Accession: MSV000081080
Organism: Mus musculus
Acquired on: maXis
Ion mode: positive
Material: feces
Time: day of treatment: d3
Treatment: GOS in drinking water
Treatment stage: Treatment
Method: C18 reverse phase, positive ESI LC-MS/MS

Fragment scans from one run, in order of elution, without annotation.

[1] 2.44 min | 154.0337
90.047|4
91.057|5
96.937|5
110.035|4
117.057|7
128.050|100
129.047|6
130.067|6
145.054|8
146.059|41

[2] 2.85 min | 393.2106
91.053|12
120.080|13
139.085|13
223.028|16
223.151|13
233.130|17
233.147|15
289.089|14
322.071|14
393.209|100

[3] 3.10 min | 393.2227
86.095|26
114.093|73
120.078|28
128.105|82
130.067|30
136.076|100
150.056|26
160.079|30
188.087|26
259.083|61

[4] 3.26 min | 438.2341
119.051|16
147.044|100
148.047|11
203.114|13
204.102|82
221.127|18
275.176|24
292.202|44
293.206|9
294.215|10

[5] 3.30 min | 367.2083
107.049|39
120.081|57
136.077|27
139.051|27
143.085|26
144.079|37
177.103|29
207.113|39
225.072|28
367.207|100

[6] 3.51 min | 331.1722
136.073|6
214.104|8
217.128|7
239.117|7
248.079|8
259.151|100
260.156|11
261.152|7
329.186|7
331.173|68

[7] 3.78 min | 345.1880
120.080|4
145.100|5
167.079|2
172.030|3
215.124|4
273.167|100
274.170|17
275.170|3
311.202|3
345.188|63

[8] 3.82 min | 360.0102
107.051|36
123.080|30
166.085|34
229.051|30
231.093|29
287.146|100
288.154|30
305.140|30
307.143|39
342.164|30

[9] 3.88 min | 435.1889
120.080|12
136.077|12
177.053|10
183.113|17
184.070|13
271.050|11
351.191|13
405.132|11
433.263|12
435.188|100

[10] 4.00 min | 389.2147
120.079|10
123.078|4
137.057|6
195.123|4
259.152|7
317.193|100
318.197|18
331.209|7
353.241|10
389.212|71

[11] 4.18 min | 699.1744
166.053|3
254.092|3
262.087|3
369.063|100
370.068|20
371.068|4
387.075|89
388.076|28
389.076|7
391.062|4

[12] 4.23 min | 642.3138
120.083|4
121.100|3
177.054|3
188.034|3
335.703|4
455.159|3
546.320|3
547.381|5
602.021|3
642.314|100

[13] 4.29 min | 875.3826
137.056|9
163.083|13
393.228|8
439.178|8
537.596|8
546.905|8
605.294|9
873.357|16
873.455|8
875.385|100

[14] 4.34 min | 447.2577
124.075|5
159.113|5
171.118|5
177.057|7
223.130|6
253.193|6
351.178|6
375.235|100
376.238|16
447.257|87

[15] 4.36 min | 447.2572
136.064|4
140.105|5
177.058|4
253.192|3
297.220|3
375.235|100
376.237|21
377.243|3
445.262|3
447.257|72

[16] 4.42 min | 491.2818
107.084|6
120.077|5
333.175|5
351.184|6
361.222|5
387.205|7
419.261|92
420.265|25
489.307|5
491.282|100

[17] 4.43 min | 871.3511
214.119|4
251.134|4
309.176|4
481.148|3
625.230|4
671.256|8
821.371|4
856.336|4
869.343|5
871.352|100

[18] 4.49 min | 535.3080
137.059|5
159.115|5
463.286|80
464.290|24
465.254|9
479.350|14
480.351|7
533.346|15
533.378|10
535.309|100

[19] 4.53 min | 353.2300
109.106|5
183.120|7
197.084|5
223.131|8
237.161|7
239.020|4
265.105|5
297.184|5
351.216|12
353.230|100

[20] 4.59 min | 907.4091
130.061|8
180.101|8
191.075|9
289.150|12
369.190|7
419.151|7
641.238|11
746.923|8
905.388|28
907.404|100

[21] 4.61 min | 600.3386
131.070|8
147.079|6
164.919|12
167.072|5
217.138|6
227.181|5
263.138|100
264.141|14
337.221|6
377.224|6

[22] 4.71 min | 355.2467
95.084|15
105.071|10
119.086|15
145.102|11
159.084|10
213.164|12
247.168|10
337.221|10
353.227|20
355.245|100

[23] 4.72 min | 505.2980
131.088|3
147.116|4
173.134|4
355.264|6
409.186|4
433.277|83
434.284|22
435.287|3
503.317|3
505.298|100

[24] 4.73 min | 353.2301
95.087|8
105.069|10
157.103|8
173.132|7
215.178|10
229.070|7
247.085|10
335.215|9
351.211|8
353.229|100

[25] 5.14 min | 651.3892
335.193|7
469.260|9
487.272|17
567.229|20
568.238|6
579.368|18
580.373|7
585.242|8
586.237|10
651.391|100

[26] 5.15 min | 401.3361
107.084|56
141.126|42
323.197|57
335.187|56
336.289|48
353.197|69
365.314|100
366.301|47
381.308|42
399.262|38

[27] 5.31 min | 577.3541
116.069|4
120.081|3
176.106|5
245.163|6
289.190|19
290.193|3
317.184|7
505.335|50
506.336|11
577.355|100

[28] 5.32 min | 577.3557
142.938|2
176.108|4
263.138|3
289.190|9
317.187|3
455.314|2
505.333|50
506.338|13
507.342|2
577.355|100

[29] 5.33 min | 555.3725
103.075|12
120.083|14
131.071|46
166.087|9
277.087|8
357.278|11
455.312|100
455.383|9
456.314|35
473.317|8

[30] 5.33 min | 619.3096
393.970|22
413.977|23
415.972|20
455.987|25
475.991|28
477.989|48
540.006|100
541.007|14
558.014|46
619.308|29

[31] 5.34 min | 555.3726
103.075|16
117.093|13
131.070|65
136.074|11
277.090|25
278.095|12
357.283|13
455.311|100
456.315|46
457.323|13

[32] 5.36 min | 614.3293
161.135|6
162.055|100
163.055|15
206.045|24
219.139|6
345.163|6
355.262|9
471.272|10
472.282|7
612.365|9

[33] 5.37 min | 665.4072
251.165|4
291.185|3
355.264|5
471.280|10
478.003|4
489.289|4
593.384|19
594.392|10
622.031|5
665.408|100

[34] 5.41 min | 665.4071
95.087|5
110.070|6
277.214|4
327.015|4
472.274|6
569.245|9
593.385|12
594.395|4
622.029|9
665.407|100

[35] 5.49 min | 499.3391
164.074|10
177.093|8
201.161|10
291.192|10
367.141|8
427.191|12
453.256|8
481.283|8
497.321|17
499.337|100

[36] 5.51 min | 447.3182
113.055|7
157.099|8
159.115|15
161.129|8
197.138|8
271.208|8
413.234|10
444.290|12
445.301|10
447.318|100

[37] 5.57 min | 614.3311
116.048|4
162.055|100
163.059|15
206.044|29
209.132|7
224.054|16
245.150|5
337.253|5
355.262|36
356.268|10

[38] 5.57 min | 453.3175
107.085|15
147.115|14
159.120|16
175.156|15
253.194|14
343.160|12
413.268|25
414.269|11
415.289|13
453.318|100

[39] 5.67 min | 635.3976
246.039|5
247.041|1
353.200|1
413.267|1
431.245|1
505.334|1
563.377|27
564.381|7
565.383|1
635.397|100

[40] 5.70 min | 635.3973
246.037|7
337.250|1
355.259|1
413.266|2
563.375|33
564.380|9
565.377|2
567.203|1
619.348|1
635.396|100

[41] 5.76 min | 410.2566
95.084|57
133.100|67
145.100|100
157.099|87
159.120|57
197.128|63
199.147|56
252.190|62
355.262|63
395.355|84

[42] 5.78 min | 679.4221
172.945|7
351.083|6
414.265|7
435.243|7
445.226|7
461.128|8
607.407|8
621.399|10
676.422|8
679.423|100

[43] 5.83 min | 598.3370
146.060|100
147.064|15
162.057|5
190.051|33
208.061|7
245.156|5
259.168|5
355.263|47
356.266|12
373.273|4

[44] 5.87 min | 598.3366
146.061|100
147.064|14
162.055|7
190.050|28
191.053|4
208.060|14
245.154|5
319.242|4
355.262|44
356.267|12

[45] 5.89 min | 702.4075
287.176|15
288.177|10
333.181|100
334.183|32
361.173|8
437.195|10
446.266|9
474.259|14
588.339|9
644.010|15

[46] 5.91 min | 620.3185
230.043|57
393.971|28
413.977|15
415.972|23
455.985|30
475.993|25
477.987|40
540.006|100
558.016|37
620.319|23

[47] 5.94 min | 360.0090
81.073|68
105.069|81
107.084|89
135.121|77
136.118|89
159.125|80
161.133|79
203.142|80
329.883|99
358.280|100

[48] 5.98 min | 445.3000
147.122|8
153.099|8
235.106|9
262.910|7
287.158|7
306.279|31
317.137|7
397.186|11
427.298|9
445.300|100

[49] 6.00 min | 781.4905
161.136|8
171.110|6
289.187|6
321.263|7
335.219|6
357.275|18
559.412|7
589.470|7
710.460|6
781.488|100

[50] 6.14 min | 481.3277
163.121|6
307.284|6
341.215|9
397.268|18
432.237|7
435.242|9
437.261|53
438.271|14
450.262|7
481.328|100

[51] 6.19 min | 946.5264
263.139|92
287.175|74
315.170|100
412.224|49
462.238|68
541.336|46
569.330|56
577.302|61
716.400|56
831.463|46

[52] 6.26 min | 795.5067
255.952|8
357.273|8
388.159|8
401.263|9
447.822|7
553.115|7
605.461|7
672.338|7
789.059|7
795.507|100

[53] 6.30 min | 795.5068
124.118|4
159.096|4
233.155|4
470.676|4
491.781|4
584.735|4
620.363|4
634.785|4
740.418|4
795.505|100

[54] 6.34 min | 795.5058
173.089|6
180.105|6
301.155|10
303.013|6
333.170|5
337.122|6
413.218|6
566.908|6
677.498|5
795.505|100

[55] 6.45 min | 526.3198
131.068|16
201.094|15
230.130|9
326.670|10
369.866|10
395.352|10
424.786|10
490.309|61
490.811|32
526.320|100

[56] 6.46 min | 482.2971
105.069|20
131.069|23
149.099|21
175.085|16
230.123|26
308.294|21
446.285|44
446.786|20
447.784|17
482.296|100

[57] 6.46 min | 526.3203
176.092|11
215.184|15
226.113|11
227.193|10
419.833|10
485.366|12
490.311|42
490.810|35
491.309|14
526.320|100

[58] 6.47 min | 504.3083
131.069|20
139.065|15
201.094|17
253.149|15
409.307|15
461.257|16
468.298|62
468.801|43
502.342|14
504.305|100

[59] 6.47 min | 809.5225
221.112|1
510.736|1
535.280|1
587.907|1
684.002|2
696.873|1
737.502|6
737.608|1
738.505|4
809.522|100

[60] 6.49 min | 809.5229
95.085|2
102.061|1
337.111|1
341.208|1
393.232|1
737.504|6
738.511|5
739.493|1
798.901|1
809.522|100

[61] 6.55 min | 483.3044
147.115|14
181.166|14
195.055|13
262.115|13
292.901|13
333.243|22
371.803|18
427.289|14
481.325|42
483.303|100

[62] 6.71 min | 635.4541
317.209|4
335.183|7
337.204|100
337.250|7
338.209|18
341.203|5
353.202|6
355.214|82
355.272|4
356.218|19

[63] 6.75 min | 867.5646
197.965|2
502.223|2
521.308|2
564.224|2
577.322|2
581.337|2
596.426|2
795.544|5
796.545|2
867.565|100

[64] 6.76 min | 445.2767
121.102|19
145.101|18
149.097|18
151.117|18
185.133|19
188.152|17
409.267|33
409.770|25
427.347|24
445.275|100

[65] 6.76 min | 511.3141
137.054|15
157.034|12
259.124|11
337.206|29
355.215|24
446.876|10
476.317|13
482.314|13
509.285|11
511.312|100

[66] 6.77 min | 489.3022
97.102|13
327.218|13
337.204|22
355.215|13
369.200|12
423.205|13
453.298|19
453.792|12
465.292|12
489.302|100

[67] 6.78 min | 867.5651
127.077|1
504.163|1
550.030|1
570.346|1
617.945|1
630.720|1
795.549|4
796.540|3
797.551|2
867.564|100

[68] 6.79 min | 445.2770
123.114|20
147.117|18
159.120|18
189.129|19
230.124|16
337.210|22
355.219|17
409.265|36
437.288|16
445.275|100

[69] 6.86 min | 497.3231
124.037|14
261.960|7
316.878|7
327.179|7
337.202|6
359.868|7
397.242|7
412.491|7
495.309|6
497.323|100

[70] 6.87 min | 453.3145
112.993|48
115.037|67
149.098|40
292.222|41
304.187|40
317.248|62
337.205|100
355.209|48
390.811|39
410.833|39

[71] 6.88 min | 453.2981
140.144|10
144.047|11
153.069|11
284.135|10
315.740|11
316.197|12
317.242|10
339.902|11
355.212|11
453.299|100

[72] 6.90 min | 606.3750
120.090|7
125.093|7
131.075|8
347.205|8
379.718|7
403.361|7
570.361|70
570.871|34
571.372|16
606.376|100

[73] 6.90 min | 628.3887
177.138|14
279.232|30
317.202|23
333.170|16
369.193|36
504.703|15
592.375|54
592.875|41
593.375|38
628.388|100

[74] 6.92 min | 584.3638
180.079|7
252.147|7
322.059|7
390.348|7
394.423|8
548.351|40
548.850|27
549.348|10
567.505|7
584.363|100

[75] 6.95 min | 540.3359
131.068|14
133.087|11
194.110|13
301.144|15
355.211|12
475.307|15
504.326|38
504.826|50
505.334|13
540.336|100

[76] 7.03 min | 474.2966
144.063|8
147.928|9
153.069|8
183.149|9
271.083|9
271.702|8
355.117|14
438.287|44
438.787|29
474.296|100

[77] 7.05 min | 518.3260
84.962|7
99.081|6
105.069|7
243.085|7
317.152|7
353.203|11
390.254|6
473.285|7
489.822|7
518.325|100

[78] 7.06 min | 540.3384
292.065|10
301.136|18
341.204|10
360.804|11
411.845|9
497.362|16
498.364|14
504.318|17
538.805|9
540.334|100

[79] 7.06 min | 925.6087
301.141|66
301.199|7
302.143|20
303.143|8
319.187|4
489.254|6
644.009|4
853.576|4
923.013|5
925.607|100

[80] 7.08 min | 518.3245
199.026|13
238.216|11
246.875|14
280.132|12
306.894|12
317.158|13
357.182|12
357.214|12
479.343|12
518.324|100

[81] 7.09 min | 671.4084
95.091|6
203.114|6
393.210|6
583.391|100
583.890|67
584.389|29
584.899|12
585.393|8
627.379|6
671.411|10

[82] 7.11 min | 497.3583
110.104|21
301.141|23
339.222|43
357.226|20
364.127|21
382.870|20
467.312|54
494.302|27
495.303|53
497.360|100

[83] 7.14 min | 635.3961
121.064|10
227.187|6
230.120|9
351.179|7
353.199|7
357.232|6
599.387|51
599.886|36
600.392|13
635.397|100

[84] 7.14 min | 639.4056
219.113|5
375.236|7
390.844|6
599.401|5
606.363|7
606.861|7
635.891|17
636.398|12
636.900|5
639.405|100

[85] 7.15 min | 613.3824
131.073|9
301.146|8
332.231|9
335.126|12
577.373|31
577.871|25
578.374|12
578.888|10
611.366|8
613.383|100

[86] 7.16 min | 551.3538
149.100|4
199.095|7
287.144|5
327.224|3
346.249|4
489.285|4
518.313|8
547.844|6
548.349|9
551.354|100

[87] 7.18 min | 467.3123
203.105|2
317.244|10
318.247|3
339.220|3
340.169|2
357.231|3
429.292|2
464.307|3
465.304|2
467.312|100

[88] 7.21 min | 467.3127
133.101|5
169.108|5
275.186|5
317.244|13
318.250|5
339.222|5
393.195|8
411.202|6
465.300|8
467.311|100

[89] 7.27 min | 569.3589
268.213|7
303.138|10
333.243|10
348.911|7
401.240|13
419.233|8
533.350|13
540.353|11
554.429|11
569.356|100

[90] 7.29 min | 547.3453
98.060|5
143.039|6
184.076|6
375.200|6
413.194|5
415.225|6
433.236|6
511.319|7
518.346|9
547.346|100

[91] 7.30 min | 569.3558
80.067|8
299.955|8
301.137|12
322.869|11
327.226|11
339.217|10
479.089|8
533.339|20
540.343|11
569.358|100

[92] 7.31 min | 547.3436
105.069|9
226.908|10
318.952|8
343.220|12
345.240|15
424.340|10
498.359|9
518.346|10
519.336|10
547.344|100

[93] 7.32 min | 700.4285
131.073|12
343.224|11
502.299|10
545.869|9
612.415|100
612.914|56
613.414|18
613.906|24
697.449|13
700.422|19

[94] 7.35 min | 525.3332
147.032|7
353.822|8
370.141|7
384.191|7
481.365|14
482.365|12
496.227|7
496.324|9
506.294|9
525.328|100

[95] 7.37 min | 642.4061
131.068|14
321.241|22
339.216|14
343.219|30
346.271|33
606.390|42
606.898|22
607.398|16
640.413|11
642.404|100

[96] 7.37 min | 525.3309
195.095|7
283.891|7
297.243|10
406.485|8
429.305|7
481.364|8
483.386|15
496.331|16
496.822|15
525.331|100

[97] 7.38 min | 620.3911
289.944|14
393.970|24
415.973|19
455.987|26
475.990|29
477.986|39
540.006|100
558.014|29
584.385|18
620.395|45

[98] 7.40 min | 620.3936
331.954|25
351.957|21
393.971|33
413.978|27
455.985|24
475.992|39
477.988|54
540.006|100
558.017|43
620.387|88

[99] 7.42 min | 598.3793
301.141|7
309.246|8
321.232|8
346.275|7
562.366|39
562.865|20
563.354|7
595.381|8
596.376|8
598.376|100

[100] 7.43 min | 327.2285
84.013|14
121.100|13
122.107|14
128.962|13
137.122|13
186.227|15
187.158|15
192.002|14
325.131|14
327.230|100
